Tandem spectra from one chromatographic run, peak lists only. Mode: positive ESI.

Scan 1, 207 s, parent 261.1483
201.0671 | 8; 200.9735 | 19; 177.0387 | 3; 160.0368 | 14; 159.0311 | 31; 158.9952 | 11; 141.0029 | 13; 140.0034 | 21; 117.0217 | 2; 99.9789 | 32; 98.9752 | 100; 71.9552 | 6

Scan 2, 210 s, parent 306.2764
306.2773 | 100; 289.2724 | 5; 289.2009 | 5; 246.9785 | 4; 227.2053 | 1; 219.1704 | 4; 133.0642 | 2; 88.1136 | 10

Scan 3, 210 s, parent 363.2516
363.2491 | 100; 346.2990 | 3; 251.1241 | 12; 251.0468 | 8; 242.9858 | 1; 195.0851 | 2; 149.0244 | 8; 138.9975 | 4; 133.0626 | 1

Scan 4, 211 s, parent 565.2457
565.2465 | 100; 533.4141 | 4; 509.1801 | 12; 505.2760 | 3; 453.1373 | 5; 397.0520 | 3; 279.1136 | 10; 241.0635 | 1; 223.0522 | 5; 215.1430 | 6; 205.0449 | 2; 117.0129 | 1; 59.0658 | 1

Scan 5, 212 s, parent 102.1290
102.1282 | 100; 74.0981 | 2; 60.0829 | 33; 60.0465 | 69; 58.0667 | 5; 57.0738 | 1

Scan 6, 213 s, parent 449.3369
449.3434 | 100; 431.3842 | 2; 389.2319 | 1; 321.2014 | 1; 184.0728 | 2; 121.1068 | 1; 59.0840 | 2; 59.0624 | 44

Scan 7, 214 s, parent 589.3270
589.3279 | 100; 553.4485 | 1; 530.3333 | 1; 529.3896 | 1; 493.7771 | 1; 468.8848 | 1; 425.3253 | 1; 133.0639 | 1; 59.0621 | 21

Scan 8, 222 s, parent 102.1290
102.1279 | 100; 84.0789 | 1; 74.0963 | 2; 61.0872 | 1; 61.0691 | 1; 60.0827 | 47; 60.0463 | 50; 58.0678 | 5; 57.0822 | 1; 57.0717 | 2

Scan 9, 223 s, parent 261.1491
201.0632 | 4; 178.0483 | 12; 174.1090 | 8; 160.0335 | 33; 159.0311 | 54; 158.9946 | 21; 158.0582 | 4; 141.0064 | 7; 140.0014 | 30; 99.9923 | 6; 99.9774 | 3; 98.9762 | 100; 71.9633 | 8; 71.9538 | 3

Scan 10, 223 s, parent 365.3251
365.3222 | 100; 347.3270 | 3; 347.3108 | 4; 333.2729 | 1; 320.2877 | 1; 225.1483 | 1; 203.0510 | 4; 109.1024 | 4; 99.0655 | 1; 99.0607 | 1; 88.1135 | 4; 88.0770 | 3; 67.0557 | 1; 59.0683 | 1

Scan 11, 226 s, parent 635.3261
635.3250 | 100; 617.4698 | 1; 579.2609 | 28; 523.2011 | 16; 467.1385 | 8; 417.1589 | 1; 411.0763 | 2; 361.0998 | 5; 335.1826 | 1; 309.1808 | 1; 305.0312 | 2; 297.1223 | 1; 279.1183 | 3; 271.2073 | 2; 241.1976 | 1; 223.0527 | 1; 219.1732 | 7; 215.1413 | 1; 163.1108 | 3

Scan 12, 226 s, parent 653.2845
653.2799 | 100; 636.3541 | 1; 636.3257 | 15; 635.4190 | 2; 635.3246 | 1; 597.2986 | 1; 597.2184 | 28; 580.2681 | 3; 579.2664 | 1; 541.1566 | 13; 524.2042 | 2; 523.2010 | 1; 485.0996 | 1; 468.1385 | 1; 413.2643 | 3; 409.0625 | 1; 385.1600 | 2; 369.1788 | 1; 353.0045 | 1; 329.0939 | 6; 273.0368 | 1

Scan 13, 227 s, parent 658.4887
658.4873 | 100; 656.3903 | 1; 459.2584 | 6; 309.1833 | 1; 309.1684 | 1; 221.1181 | 1; 177.0903 | 29; 133.0634 | 3

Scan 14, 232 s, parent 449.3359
431.3747 | 7; 431.3545 | 4; 417.3437 | 5; 417.3237 | 2; 389.3363 | 3; 389.2464 | 2; 388.8525 | 1; 350.3430 | 1; 189.1690 | 1; 59.0841 | 2; 59.0622 | 100

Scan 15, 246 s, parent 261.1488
201.0264 | 9; 177.0442 | 4; 177.0029 | 12; 160.0372 | 34; 159.0491 | 8; 159.0304 | 4; 158.9975 | 29; 141.0030 | 23; 140.0026 | 27; 116.9864 | 20; 99.9793 | 21; 98.9757 | 100; 54.9903 | 13

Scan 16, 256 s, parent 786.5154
786.5142 | 100; 768.5526 | 15; 669.4717 | 1; 617.3224 | 1; 603.4972 | 1; 483.2375 | 1; 184.0725 | 11; 59.0626 | 9

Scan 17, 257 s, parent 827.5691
827.5716 | 100; 809.5878 | 14; 807.5572 | 1; 806.5649 | 1; 791.5771 | 4; 185.0750 | 2; 184.0726 | 4; 100.1121 | 5

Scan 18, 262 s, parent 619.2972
619.2946 | 100; 589.2831 | 10; 587.4614 | 2; 563.2307 | 5; 558.9484 | 1; 533.2186 | 2; 525.8982 | 1; 519.2446 | 1; 507.1738 | 1; 463.1786 | 1; 417.2168 | 1; 407.1140 | 1; 361.1599 | 1; 305.0898 | 1; 117.0103 | 3

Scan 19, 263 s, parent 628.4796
628.4777 | 100; 626.4943 | 1; 613.4755 | 1; 611.4918 | 5; 611.4372 | 6; 610.7215 | 1; 592.7766 | 1; 569.3588 | 16; 568.8928 | 1; 567.5430 | 3; 567.2891 | 1; 546.3640 | 1; 546.3514 | 4; 543.4304 | 1; 514.7673 | 1; 487.2747 | 3; 485.3505 | 4; 465.2380 | 1; 423.3786 | 1; 415.2550 | 4; 415.2325 | 4; 414.2707 | 1; 371.1054 | 1; 359.1989 | 1; 357.0183 | 1; 301.1364 | 1; 184.0723 | 1; 177.0907 | 29; 133.0851 | 1; 133.0638 | 2; 119.0876 | 1; 104.1079 | 1; 88.0767 | 1

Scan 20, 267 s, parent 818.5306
818.5301 | 100; 815.9045 | 1; 800.5804 | 8; 760.4561 | 1; 759.4549 | 27; 747.4633 | 1; 635.4643 | 17; 184.0731 | 8

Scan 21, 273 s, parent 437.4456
437.4442 | 42; 420.3421 | 5; 420.3196 | 5; 419.3856 | 25; 407.2592 | 8; 405.3696 | 7; 405.3345 | 6; 403.3196 | 6; 398.2523 | 5; 395.3017 | 26; 395.1350 | 15; 393.2814 | 4; 392.2838 | 14; 377.3747 | 6; 377.2928 | 88; 377.1280 | 33; 376.2885 | 11; 350.3374 | 6; 335.1905 | 12; 318.1796 | 22; 317.1771 | 20; 296.1988 | 4; 279.1639 | 4; 279.0521 | 5; 261.0417 | 13; 256.9689 | 6; 235.0625 | 8; 217.0537 | 6; 210.1854 | 4; 150.0249 | 7; 149.0222 | 9; 137.1288 | 3; 100.1123 | 100; 88.1107 | 4; 83.0875 | 6; 55.0567 | 3

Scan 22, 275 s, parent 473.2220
473.2222 | 44; 417.2562 | 2; 417.1591 | 100; 361.1911 | 5; 361.0972 | 9; 305.1316 | 2; 305.0331 | 4; 249.0690 | 1; 229.0020 | 5; 210.9909 | 4; 165.0299 | 5; 159.0190 | 2; 147.1164 | 4; 147.0197 | 14; 117.0099 | 2; 57.0724 | 1

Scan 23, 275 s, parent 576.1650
576.1688 | 90; 559.3487 | 2; 535.1417 | 3; 520.1074 | 100; 497.0864 | 11; 481.0543 | 4; 479.3281 | 3; 479.0807 | 92; 478.3288 | 4; 463.0800 | 2; 463.0488 | 32; 433.1575 | 2; 423.0121 | 1; 407.2592 | 2; 335.1873 | 2; 333.0638 | 1; 333.0298 | 3; 318.1768 | 4; 317.1794 | 6; 315.0564 | 10; 299.0224 | 3; 88.1125 | 4

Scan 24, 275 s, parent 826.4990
826.4968 | 100; 823.9229 | 1; 823.8066 | 1; 808.5748 | 62; 806.5621 | 1; 790.5939 | 1; 615.4862 | 1; 608.3308 | 3; 390.1624 | 2; 186.0771 | 1; 185.0759 | 3; 184.0719 | 17

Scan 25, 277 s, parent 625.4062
625.4095 | 100; 623.4117 | 1; 607.4034 | 1; 569.2527 | 2; 565.2462 | 27; 565.2097 | 2; 512.1970 | 1; 509.1848 | 10; 505.3163 | 1; 503.3383 | 1; 453.1216 | 2; 397.0574 | 1; 341.3023 | 2; 335.1745 | 1; 279.1142 | 1; 271.2049 | 1; 223.0514 | 1; 119.0858 | 32; 117.0700 | 1; 105.0709 | 1

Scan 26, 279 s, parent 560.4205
560.4225 | 100; 504.2915 | 9; 473.3170 | 17; 417.2576 | 3; 417.2414 | 8; 361.1887 | 11; 305.1300 | 3; 88.1135 | 35; 88.0773 | 8

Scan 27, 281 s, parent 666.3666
666.3683 | 96; 621.3105 | 100; 565.2487 | 9; 509.1852 | 12; 453.1201 | 3; 433.1549 | 3; 335.1781 | 3; 279.1144 | 2; 271.2050 | 2; 223.0515 | 2

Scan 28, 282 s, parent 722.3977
720.1074 | 1; 623.3163 | 2; 622.3149 | 1; 621.3113 | 100; 565.2483 | 6; 509.1859 | 8; 453.1230 | 2; 433.1551 | 1; 335.1778 | 2; 279.1140 | 2; 271.2059 | 1; 223.0520 | 1; 102.1285 | 26; 102.0912 | 1; 101.1157 | 1; 100.1126 | 4

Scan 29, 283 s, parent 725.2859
725.2940 | 45; 684.2359 | 27; 683.2298 | 2; 668.2034 | 2; 643.2925 | 100; 624.3201 | 6; 623.3185 | 3; 622.3139 | 1; 621.3093 | 1; 102.1283 | 2

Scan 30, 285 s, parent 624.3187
624.3199 | 100; 622.3096 | 1; 568.2565 | 12; 567.2537 | 4; 512.1940 | 13; 511.1910 | 9; 510.1890 | 2; 456.1313 | 3; 455.1285 | 3; 454.1266 | 1; 436.1625 | 1; 435.1599 | 2; 434.1565 | 1; 399.0655 | 1; 338.1855 | 1; 337.1831 | 2; 336.1804 | 2; 335.1769 | 1; 282.1237 | 1; 281.1203 | 2; 280.1174 | 2; 279.1146 | 1; 274.2152 | 1; 273.2119 | 1; 272.2088 | 2; 271.2052 | 1; 225.0570 | 1; 224.0547 | 2; 223.0514 | 2; 216.1462 | 1; 215.1421 | 1

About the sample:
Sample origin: Ovis aries
Treatment: gestational BPA
Dose: medium
Material: plasma
Study: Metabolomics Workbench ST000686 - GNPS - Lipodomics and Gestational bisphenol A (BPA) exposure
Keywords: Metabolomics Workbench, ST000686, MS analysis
